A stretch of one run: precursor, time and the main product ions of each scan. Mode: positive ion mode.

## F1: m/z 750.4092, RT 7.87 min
TALL [40-100%]	709.3820; 710.3871; 711.3812
MEDIUM [10-40%]	712.3842
SHORT [0-10%]	693.3568; 713.3892

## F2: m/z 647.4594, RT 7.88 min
TALL [40-100%]	647.4608
MEDIUM [10-40%]	347.1672; 441.2857; 608.4206
SHORT [0-10%]	147.0908; 189.1463; 226.9306; 291.1060; 329.1598; 348.1697; 385.2214; 403.2312; 442.2896; 577.4930; 591.4111; 609.4231

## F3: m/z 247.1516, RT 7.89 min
TALL [40-100%]	124.0602
MEDIUM [10-40%]	107.0315; 148.0620
SHORT [0-10%]	70.0312; 83.0289; 120.0534; 125.0607; 165.0906; 189.0917

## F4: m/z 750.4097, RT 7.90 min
TALL [40-100%]	709.3823; 710.3867; 711.3815
MEDIUM [10-40%]	712.3831
SHORT [0-10%]	693.3531; 713.3912

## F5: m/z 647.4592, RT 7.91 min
TALL [40-100%]	647.4579
MEDIUM [10-40%]	147.0928; 347.1682; 441.2878; 608.4242
SHORT [0-10%]	189.1474; 226.9391; 291.1010; 385.2220; 403.2320; 437.1863; 442.2878; 443.2893; 577.4747; 591.3983; 609.4290; 645.3417; 645.4771

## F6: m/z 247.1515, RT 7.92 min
TALL [40-100%]	124.0599
MEDIUM [10-40%]	148.0634; 165.0905
SHORT [0-10%]	83.0291; 107.0320; 125.0626; 189.0942

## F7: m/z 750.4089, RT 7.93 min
TALL [40-100%]	709.3809; 710.3845; 711.3818
MEDIUM [10-40%]	712.3835
SHORT [0-10%]	713.3889

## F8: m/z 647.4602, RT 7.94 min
TALL [40-100%]	647.4587
MEDIUM [10-40%]	347.1667; 441.2834
SHORT [0-10%]	147.0959; 189.1463; 196.9711; 235.0381; 291.0995; 348.1742; 349.1971; 385.2291; 423.2055; 442.2879; 577.4772; 578.4923; 591.3918; 608.4200; 609.4214

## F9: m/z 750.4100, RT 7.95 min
TALL [40-100%]	709.3827; 710.3845; 711.3834
MEDIUM [10-40%]	712.3843
SHORT [0-10%]	283.2517; 713.3856

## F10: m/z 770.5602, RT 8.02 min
TALL [40-100%]	283.2508; 311.2840; 770.5602
MEDIUM [10-40%]	284.2528; 312.2880; 340.3102; 368.3438
SHORT [0-10%]	90.9454; 158.9417; 194.9809; 198.9551; 226.9336; 285.2584; 313.2910; 341.3157; 369.3470; 380.3069; 381.3108; 408.3421; 409.3462; 437.1853; 603.4980; 646.5704; 647.5828; 767.1470; 767.4942; 768.1564; 768.4963

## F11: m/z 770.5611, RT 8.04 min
TALL [40-100%]	283.2512; 311.2831; 770.5561
MEDIUM [10-40%]	284.2539; 312.2878; 340.3104; 368.3443; 369.3457; 380.3059; 646.5790
SHORT [0-10%]	158.9428; 194.9826; 198.9562; 226.9320; 313.2633; 313.2921; 341.3128; 408.3418; 647.5795; 767.4792; 768.5086

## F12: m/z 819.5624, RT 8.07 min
TALL [40-100%]	819.5620
MEDIUM [10-40%]	537.3052; 591.4924
SHORT [0-10%]	158.9423; 509.3046; 538.3077; 592.4916; 643.5302; 816.5291

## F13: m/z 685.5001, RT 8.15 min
TALL [40-100%]	617.5127; 618.5161
SHORT [0-10%]	136.9925; 226.9367; 619.5200; 620.5239; 683.5401

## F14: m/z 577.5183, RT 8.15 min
TALL [40-100%]	311.2466
MEDIUM [10-40%]	135.0908; 312.2486; 339.2807; 340.2836
SHORT [0-10%]	95.0554; 97.0707; 107.0181; 110.0744; 121.0735; 574.4643; 575.3826

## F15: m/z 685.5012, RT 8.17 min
TALL [40-100%]	617.5115; 618.5151
SHORT [0-10%]	136.9951; 226.9338; 619.5186; 683.5428

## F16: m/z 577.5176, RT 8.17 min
TALL [40-100%]	311.2471; 339.2808
MEDIUM [10-40%]	121.0743; 312.2494
SHORT [0-10%]	83.0540; 95.0546; 97.0706; 109.0700; 135.0894; 149.1080; 150.1114; 184.8689; 237.2097; 340.2891; 574.5266; 575.4130

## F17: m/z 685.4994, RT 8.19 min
TALL [40-100%]	617.5098; 618.5175
MEDIUM [10-40%]	619.5192
SHORT [0-10%]	136.9935; 226.9367; 311.2827; 682.4634; 683.5385; 683.6531

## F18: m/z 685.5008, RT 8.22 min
TALL [40-100%]	617.5121; 618.5140
MEDIUM [10-40%]	619.5140
SHORT [0-10%]	90.9439; 226.9352; 311.2853; 683.5336

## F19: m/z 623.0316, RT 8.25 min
TALL [40-100%]	540.0042; 623.0314
MEDIUM [10-40%]	351.9499; 393.9620; 413.9703; 415.9662; 455.9847; 475.9870; 477.9849; 558.0142
SHORT [0-10%]	125.9658; 289.9304; 290.9119; 311.9398; 329.9491; 331.9439; 353.9478; 395.9619; 457.9770; 541.0062

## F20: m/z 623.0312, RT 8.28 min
TALL [40-100%]	540.0034; 623.0315
MEDIUM [10-40%]	331.9405; 393.9634; 413.9715; 415.9616; 455.9839; 475.9899; 477.9853; 558.0159
SHORT [0-10%]	269.9250; 289.9312; 351.9507; 353.9455; 457.9765; 541.0052

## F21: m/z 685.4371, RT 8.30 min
TALL [40-100%]	685.4372
SHORT [0-10%]	617.5096

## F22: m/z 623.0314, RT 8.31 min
TALL [40-100%]	540.0040; 623.0318
MEDIUM [10-40%]	331.9422; 393.9638; 413.9704; 415.9659; 455.9827; 475.9890; 477.9854; 541.0090; 558.0137
SHORT [0-10%]	269.9207; 351.9503; 457.9794; 478.9855

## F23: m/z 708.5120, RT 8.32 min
TALL [40-100%]	495.2617; 551.3265; 607.3885; 663.4546; 664.4587
MEDIUM [10-40%]	439.1996; 496.2655; 552.3292; 608.3964; 643.5310
SHORT [0-10%]	64.9426; 90.9441; 158.9446; 387.1660; 437.1848; 539.4357; 553.3340; 609.3947; 665.4593; 705.5391

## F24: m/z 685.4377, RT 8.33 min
TALL [40-100%]	685.4371

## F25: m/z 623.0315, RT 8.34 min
TALL [40-100%]	540.0042; 623.0310
MEDIUM [10-40%]	393.9630; 413.9722; 415.9670; 455.9848; 475.9906; 477.9847; 558.0146
SHORT [0-10%]	287.9357; 290.9184; 311.9353; 329.9519; 331.9403; 351.9515; 352.9305; 373.9589; 457.9755; 476.9850; 541.0042

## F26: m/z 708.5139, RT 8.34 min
TALL [40-100%]	495.2652; 551.3270; 607.3897; 663.4532
MEDIUM [10-40%]	439.1996; 496.2643; 552.3333; 608.3892; 609.4028; 664.4542
SHORT [0-10%]	158.9411; 226.9333; 346.1986; 383.1292; 497.2733; 539.4321; 553.3416; 643.5228; 665.4644; 687.4695; 705.3630

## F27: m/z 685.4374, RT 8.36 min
TALL [40-100%]	685.4373

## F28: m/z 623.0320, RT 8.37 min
TALL [40-100%]	540.0046; 623.0311
MEDIUM [10-40%]	393.9642; 413.9649; 415.9661; 455.9828; 475.9909; 477.9859; 541.0068; 558.0131
SHORT [0-10%]	269.9233; 289.9321; 290.9137; 291.9269; 309.9450; 331.9447; 349.9527; 351.9491; 353.9473; 395.9644; 457.9730; 478.9840

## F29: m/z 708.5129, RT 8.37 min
TALL [40-100%]	495.2615; 551.3273; 607.3889; 608.3928; 663.4545
MEDIUM [10-40%]	496.2668; 552.3315; 664.4554; 665.4651
SHORT [0-10%]	90.9457; 158.9415; 216.9055; 226.9353; 439.1975; 440.2035; 497.2661; 539.4460; 553.3316; 591.4962; 609.3976; 610.4169; 643.5247; 705.3580

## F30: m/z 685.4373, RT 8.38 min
TALL [40-100%]	685.4370

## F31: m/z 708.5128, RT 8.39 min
TALL [40-100%]	495.2619; 551.3250; 607.3922; 608.3939; 663.4536
MEDIUM [10-40%]	439.1997; 496.2657; 552.3301; 664.4604
SHORT [0-10%]	158.9400; 197.0597; 440.2114; 497.2705; 553.3347; 609.4022; 665.4599; 705.4675

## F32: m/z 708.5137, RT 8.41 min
TALL [40-100%]	495.2625; 551.3262; 607.3911; 608.3929; 663.4545
MEDIUM [10-40%]	439.1968; 496.2670; 552.3304; 553.3312; 664.4586
SHORT [0-10%]	158.9420; 226.9349; 440.2013; 497.2738; 551.2594; 609.3964; 665.4593

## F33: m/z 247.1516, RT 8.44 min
TALL [40-100%]	124.0602
MEDIUM [10-40%]	148.0635; 165.0917
SHORT [0-10%]	83.0267; 107.0305; 125.0658

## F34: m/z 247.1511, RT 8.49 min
TALL [40-100%]	124.0602
MEDIUM [10-40%]	148.0627; 165.0918
SHORT [0-10%]	83.0273; 107.0329; 125.0636; 149.0648

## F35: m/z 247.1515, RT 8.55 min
TALL [40-100%]	124.0601
MEDIUM [10-40%]	107.0319; 148.0630
SHORT [0-10%]	65.9992; 125.0625; 165.0915; 189.0917

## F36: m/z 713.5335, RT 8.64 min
TALL [40-100%]	645.5424; 646.5454
MEDIUM [10-40%]	647.5555
SHORT [0-10%]	90.9446; 136.9968; 648.5415; 711.4184; 711.5756

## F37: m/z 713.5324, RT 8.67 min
TALL [40-100%]	645.5437; 646.5459
MEDIUM [10-40%]	647.5465
SHORT [0-10%]	136.9928; 648.5435

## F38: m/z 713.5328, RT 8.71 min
TALL [40-100%]	645.5434; 646.5472
MEDIUM [10-40%]	647.5490

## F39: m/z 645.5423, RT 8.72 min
TALL [40-100%]	645.5422
SHORT [0-10%]	643.5975

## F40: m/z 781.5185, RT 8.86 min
TALL [40-100%]	645.5446
MEDIUM [10-40%]	646.5508; 647.5523
SHORT [0-10%]	132.9601; 158.9429; 198.9516; 226.9326; 437.1880; 648.5653; 704.6185; 779.3333; 779.5259

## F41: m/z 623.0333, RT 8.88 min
TALL [40-100%]	477.9837; 540.0032; 623.0319
MEDIUM [10-40%]	331.9431; 351.9514; 393.9627; 413.9673; 415.9662; 455.9812; 475.9898; 541.0071; 558.0150
SHORT [0-10%]	125.9642; 158.9412; 196.9736; 248.9649; 269.9240; 287.9345; 289.9312; 290.9142; 336.9390; 353.9407; 391.9702; 416.9469; 457.9778; 559.0202; 620.7166; 621.2839

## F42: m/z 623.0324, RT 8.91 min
TALL [40-100%]	540.0049; 623.0329
MEDIUM [10-40%]	331.9442; 393.9649; 413.9733; 415.9640; 455.9835; 475.9910; 477.9849; 541.0032; 558.0181
SHORT [0-10%]	90.9455; 158.9435; 226.9393; 329.9489; 351.9481; 416.9624; 457.9781; 559.0197; 602.0229; 620.7048

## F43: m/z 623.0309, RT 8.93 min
TALL [40-100%]	540.0054; 623.0298
MEDIUM [10-40%]	331.9451; 393.9631; 413.9705; 415.9664; 455.9826; 475.9935; 477.9839; 541.0096; 558.0142
SHORT [0-10%]	125.9662; 158.9412; 167.9791; 226.9337; 247.9225; 289.9316; 290.9219; 351.9499; 395.9608; 457.9732; 559.0161; 620.7043

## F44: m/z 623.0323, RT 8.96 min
TALL [40-100%]	477.9834; 540.0023; 623.0322
MEDIUM [10-40%]	393.9648; 413.9717; 415.9638; 455.9851; 475.9909; 541.0085; 558.0118
SHORT [0-10%]	90.9437; 158.9406; 248.9654; 288.9217; 331.9430; 351.9519; 353.9411; 373.9538; 391.9704; 620.7051

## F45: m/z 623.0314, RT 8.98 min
TALL [40-100%]	540.0032; 623.0311
MEDIUM [10-40%]	393.9639; 413.9711; 455.9831; 475.9915; 477.9839; 558.0134
SHORT [0-10%]	226.9381; 269.9232; 274.9199; 289.9263; 309.9423; 331.9463; 349.9536; 351.9489; 353.9507; 373.9570; 411.9729; 415.9672; 457.9795; 541.0109; 620.7086

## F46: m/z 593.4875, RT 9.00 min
TALL [40-100%]	593.4866
MEDIUM [10-40%]	90.9455; 158.9419; 226.9338
SHORT [0-10%]	132.9631; 163.0487; 310.3010; 311.2899; 312.3150; 591.2711; 591.3231

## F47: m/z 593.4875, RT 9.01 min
TALL [40-100%]	593.4872
SHORT [0-10%]	62.9459; 90.9466; 158.9397; 207.9405; 226.9362; 310.3001; 547.2839

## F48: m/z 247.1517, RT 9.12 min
TALL [40-100%]	124.0603
MEDIUM [10-40%]	107.0313; 148.0628; 165.0917
SHORT [0-10%]	83.0279; 125.0624; 189.0947

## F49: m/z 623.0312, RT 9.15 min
TALL [40-100%]	540.0038; 623.0320
MEDIUM [10-40%]	331.9427; 393.9628; 413.9687; 415.9650; 455.9818; 475.9892; 477.9855; 558.0137
SHORT [0-10%]	269.9216; 289.9309; 290.9142; 351.9496; 353.9450; 373.9561; 457.9774; 541.0069

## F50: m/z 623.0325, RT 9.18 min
TALL [40-100%]	540.0028; 623.0309
MEDIUM [10-40%]	331.9435; 393.9631; 413.9698; 415.9644; 455.9816; 475.9884; 477.9852; 558.0142
SHORT [0-10%]	287.9363; 289.9299; 311.9396; 351.9503; 353.9494; 373.9557; 457.9760; 478.9819; 541.0055

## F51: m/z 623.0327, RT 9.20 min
TALL [40-100%]	477.9850; 540.0039; 623.0330
MEDIUM [10-40%]	393.9641; 413.9728; 415.9691; 455.9812; 475.9892; 558.0138
SHORT [0-10%]	287.9341; 289.9308; 329.9490; 331.9423; 333.9414; 351.9512; 353.9460; 373.9558; 414.9544; 457.9820; 541.0098

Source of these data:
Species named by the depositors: Skin microbe isolates
Mass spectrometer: impact HD
Preparation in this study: Cultures in TSB extracted by SPE Oasis HLB 96-well plate, eluted with 100% MeOH, resuspended in 80% MeOH with 1 uM amitriptyline. UPLC Kinetex C18 column, Bruker Maxis Impact Q-TOF, ESI positive mode.
Material: culture extract of skin isolate
Medium: TSB
Extract: SPE HLB, 100% MeOH elution
Setting: human skin isolate
Dataset: Human Skin Microbiome Isolates
